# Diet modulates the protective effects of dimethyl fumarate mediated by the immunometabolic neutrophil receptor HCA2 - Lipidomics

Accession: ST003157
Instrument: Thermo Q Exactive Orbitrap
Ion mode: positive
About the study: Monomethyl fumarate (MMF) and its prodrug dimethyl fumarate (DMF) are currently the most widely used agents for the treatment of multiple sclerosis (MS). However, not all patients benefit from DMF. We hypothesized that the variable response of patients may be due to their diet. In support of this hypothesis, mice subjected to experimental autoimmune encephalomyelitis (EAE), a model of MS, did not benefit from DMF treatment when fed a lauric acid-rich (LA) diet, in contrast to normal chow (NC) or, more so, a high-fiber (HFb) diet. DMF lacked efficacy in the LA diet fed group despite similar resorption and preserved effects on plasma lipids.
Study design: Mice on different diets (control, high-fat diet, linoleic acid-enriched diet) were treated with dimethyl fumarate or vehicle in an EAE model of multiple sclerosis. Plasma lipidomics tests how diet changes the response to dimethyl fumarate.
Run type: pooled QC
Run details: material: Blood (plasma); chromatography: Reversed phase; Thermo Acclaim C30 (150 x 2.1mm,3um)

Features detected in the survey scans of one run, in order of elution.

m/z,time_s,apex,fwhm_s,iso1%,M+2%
593.5308,2123,1.4e5,780,-,-
550.5460,2127,1.1e5,736,-,-
576.5896,2136,8.6e4,359,-,-
478.4804,2152,9.2e4,393,-,-
464.4646,2170,6.1e5,423,-,-
492.4960,2170,5.4e5,434,-,-
525.5254,2170,1.8e5,445,19,-
720.7415,2170,1.1e5,318,-,-
665.6820,2170,1.0e5,296,-,-
608.6161,2171,2.9e5,395,-,-
581.5878,2171,1.7e5,342,-,-
637.6506,2171,1.2e5,348,-,-
521.5304,2171,1.1e5,386,-,-
524.5223,2175,4.5e5,402,-,-
553.5566,2175,2.3e5,360,-,-
636.6476,2176,2.4e5,444,-,-
692.7102,2176,1.4e5,382,-,-
548.5585,2183,1.5e5,382,-,-
552.5536,2188,5.0e5,415,-,-
580.5848,2188,3.5e5,414,-,-
520.5274,2188,2.6e5,423,-,-
465.4675,2188,2.1e5,414,-,-
493.4989,2188,2.1e5,418,-,-
594.6003,2188,9.4e4,382,-,-
664.6788,2190,1.9e5,351,-,-
509.9203,2196,2.1e5,45,21,-
509.8839,2196,2.0e5,129,11,-
609.6192,2196,1.5e5,394,-,-
587.9151,2196,1.3e5,11,-,-
495.8683,2196,1.2e5,58,-,-
541.8739,2196,1.2e5,127,26,-
527.8577,2196,1.2e5,21,-,-
601.9310,2196,1.0e5,47,-,-
495.9043,2198,2.2e5,28,15,-
256.2989,2202,8.8e5,10,16,-
1396.7494,2202,2.4e5,9,-,-
1022.8203,2202,2.2e5,7,-,-
510.5063,2202,2.0e5,92,38,-
482.4736,2202,1.8e5,8,-,-
777.8562,2202,1.7e5,7,-,-
538.5378,2202,1.7e5,333,-,-
880.8843,2202,1.4e5,10,-,-
1063.8256,2202,1.4e5,9,-,-
682.8835,2202,1.2e5,8,-,-
566.5691,2202,1.2e5,397,-,-
1220.8265,2202,9.3e4,13,-,-
566.8870,2204,9.9e5,9,7,-
852.8517,2204,9.8e5,9,14,-
634.8742,2204,9.7e5,9,8,-
702.8617,2204,9.3e5,9,14,-
988.8268,2204,9.2e5,9,15,-
716.8773,2204,9.2e5,9,13,-
920.8392,2204,9.2e5,9,18,-
784.8644,2204,8.7e5,9,15,-
648.8900,2204,8.7e5,10,-,-
1056.8140,2204,8.6e5,9,19,-
580.9025,2204,8.3e5,9,8,-
770.8488,2204,8.2e5,9,12,-
498.8997,2204,8.0e5,9,10,-
430.9124,2204,8.0e5,9,6,-
906.8235,2204,7.8e5,9,14,-
838.8359,2204,7.6e5,9,-,-
444.9279,2204,7.6e5,9,6,-
974.8108,2204,7.2e5,9,19,-
512.9153,2204,6.8e5,9,-,-
1124.8013,2204,6.2e5,9,24,-
1042.7980,2204,5.7e5,9,-,-
1192.7887,2204,5.1e5,7,-,-
934.8559,2204,4.8e5,9,-,-
866.8683,2204,4.6e5,10,15,-
1070.8316,2204,4.5e5,9,22,-
1260.7761,2204,4.5e5,7,-,-
1110.7850,2204,4.4e5,9,20,-
1002.8437,2204,4.2e5,9,-,-
1138.8186,2204,3.5e5,9,-,-
730.8932,2204,3.3e5,10,-,-
594.9185,2204,3.1e5,10,-,-
798.8805,2204,3.1e5,10,-,-
1206.8069,2204,2.8e5,9,-,-
1328.7641,2204,2.8e5,11,42,-
1178.7730,2204,2.7e5,9,-,-
662.9055,2204,2.6e5,10,-,-
458.9438,2204,2.5e5,10,-,-
526.9308,2204,2.4e5,10,-,-
1246.7588,2204,2.4e5,9,-,-
954.8333,2204,2.3e5,9,-,-
1090.8075,2204,2.2e5,9,-,-
913.8303,2204,2.2e5,7,-,-
1274.7918,2204,2.2e5,9,34,-
981.8174,2204,2.2e5,7,-,-
1314.7471,2204,2.0e5,9,-,-
818.8572,2204,2.0e5,7,-,-
811.8494,2204,2.0e5,9,-,-
1342.7796,2204,2.0e5,9,-,-
886.8452,2204,1.9e5,9,-,-
845.8439,2204,1.9e5,10,-,-
1410.7667,2204,1.7e5,9,-,-
1029.8292,2204,1.6e5,8,-,-
743.8627,2204,1.5e5,7,-,-
675.8762,2204,1.4e5,10,-,-
